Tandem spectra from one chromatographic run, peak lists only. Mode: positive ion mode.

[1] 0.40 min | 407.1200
81.034 4.7, 85.029 9.4, 97.028 8.5, 118.086 4.7, 123.044 46.6, 126.055 6.7, 137.059 5.0, 140.068 11.3, 147.044 6.2, 151.039 20.3, 163.039 9.2, 165.055 11.4, 167.070 25.9, 174.991 19.9, 179.034 48.6, 181.049 20.4, 189.007 6.5, 193.002 7.0, 193.050 7.4, 203.052 45.1, 207.967 29.8, 209.047 6.2, 211.060 96.9, 220.061 10.6, 221.045 47.7, 227.053 70.3, 239.055 25.9, 245.038 8.6, 245.063 100.0, 246.070 7.8, 289.024 5.3, 289.059 11.4, 303.085 6.9, 372.110 5.4, 375.087 8.2

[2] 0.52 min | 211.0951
56.965 5.5, 70.958 4.2, 87.044 73.8, 88.969 8.1, 91.054 3.4, 93.070 4.4, 95.049 4.2, 99.044 3.7, 105.034 28.1, 106.037 2.9, 111.984 3.6, 116.963 3.8, 121.065 11.5, 123.044 3.9, 124.076 3.1, 126.055 100.0, 134.974 3.1, 144.995 4.1, 149.060 69.5, 150.064 7.9, 151.075 3.2, 158.974 3.8, 165.055 3.9, 167.070 58.3, 168.011 9.2, 168.074 6.1, 170.997 5.3, 180.036 2.9, 181.086 21.0, 189.007 16.0, 192.063 3.0, 193.049 7.6, 193.086 3.6, 194.080 3.3, 207.018 5.9, 211.094 78.6

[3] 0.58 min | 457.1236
53.965 2.8, 74.097 3.1, 94.021 3.2, 95.011 3.7, 97.065 3.3, 140.068 100.0, 215.113 3.9, 221.075 3.6, 239.089 14.0, 240.090 4.0, 241.105 41.2, 283.115 4.6, 317.084 11.5, 325.089 4.6, 416.094 3.7

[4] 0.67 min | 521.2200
195.163 4.0, 514.204 4.2, 521.219 100.0

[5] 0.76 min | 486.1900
74.097 3.2, 84.081 2.6, 93.102 2.3, 94.011 2.2, 99.134 2.8, 140.068 100.0, 184.170 36.0, 225.111 3.0, 239.089 12.7, 241.105 6.1, 245.001 2.5, 269.099 9.7, 271.115 7.3, 283.116 4.3

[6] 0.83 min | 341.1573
87.045 3.2, 97.029 3.2, 104.108 3.9, 117.092 4.6, 170.055 3.8, 230.860 2.9, 270.060 3.2, 323.148 5.5, 341.158 100.0

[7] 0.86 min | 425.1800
84.966 2.8, 140.068 4.7, 209.079 46.1, 224.089 3.3, 225.109 5.0, 239.089 100.0, 239.127 4.4, 240.092 5.6, 425.177 40.1

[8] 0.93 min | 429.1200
137.060 8.5, 140.068 100.0, 152.073 6.0, 158.173 6.8, 227.024 10.4, 245.032 13.4, 271.016 6.4, 309.138 6.9, 401.131 7.3, 406.192 7.1, 429.115 15.4

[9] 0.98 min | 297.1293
87.044 3.4, 95.049 0.9, 103.039 1.0, 151.039 1.2, 165.053 1.1, 167.069 1.1, 169.049 1.3, 170.057 13.4, 199.064 0.9, 205.988 3.5, 206.070 3.9, 211.027 0.8, 211.999 1.1, 213.044 1.0, 221.011 1.3, 223.093 0.8, 223.999 7.9, 227.023 3.1, 229.016 0.8, 232.926 1.0, 234.991 3.5, 235.117 2.4, 239.023 19.7, 242.010 0.8, 253.002 5.3, 257.033 32.2, 258.037 3.0, 267.018 7.4, 269.033 13.6, 270.036 0.8, 275.046 5.9, 279.120 2.9, 285.028 10.7, 286.030 1.2, 287.043 5.8, 297.130 100.0

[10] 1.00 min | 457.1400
140.068 25.8, 183.099 2.9, 199.064 52.1, 200.068 3.0, 217.075 66.0, 218.078 3.6, 225.111 2.3, 227.059 17.7, 235.085 3.4, 239.023 6.1, 245.070 100.0, 246.073 11.8, 257.034 12.8, 263.080 10.3, 279.028 3.2, 297.032 11.5, 297.129 8.9, 363.112 23.1, 364.117 3.5, 381.122 36.7, 382.126 9.3

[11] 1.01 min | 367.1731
183.099 100.0, 184.103 10.1, 207.063 22.2, 208.066 2.2

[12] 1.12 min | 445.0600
65.969 4.1, 73.047 8.1, 91.058 38.5, 98.975 43.9, 110.976 6.9, 114.091 9.4, 116.986 10.4, 117.938 5.1, 128.986 10.1, 140.068 35.2, 146.997 9.6, 149.045 5.2, 158.997 7.2, 161.012 20.7, 167.055 22.9, 170.997 8.7, 201.007 20.5, 219.018 100.0, 237.028 86.0, 238.032 7.9, 273.028 58.1, 291.039 53.3, 315.041 7.4, 339.038 9.0, 341.055 5.4, 351.040 25.9, 356.771 6.0, 359.029 31.1, 399.061 68.3, 417.073 50.5, 441.029 7.2, 445.065 33.8

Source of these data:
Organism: Homo sapiens
MS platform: Q Exactive
Study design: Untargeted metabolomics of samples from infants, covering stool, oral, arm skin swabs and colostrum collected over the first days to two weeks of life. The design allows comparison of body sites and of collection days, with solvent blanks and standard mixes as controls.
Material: arm skin swab
Method: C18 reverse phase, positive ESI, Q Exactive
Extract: ethanol-water (9:1)
Time: day 5
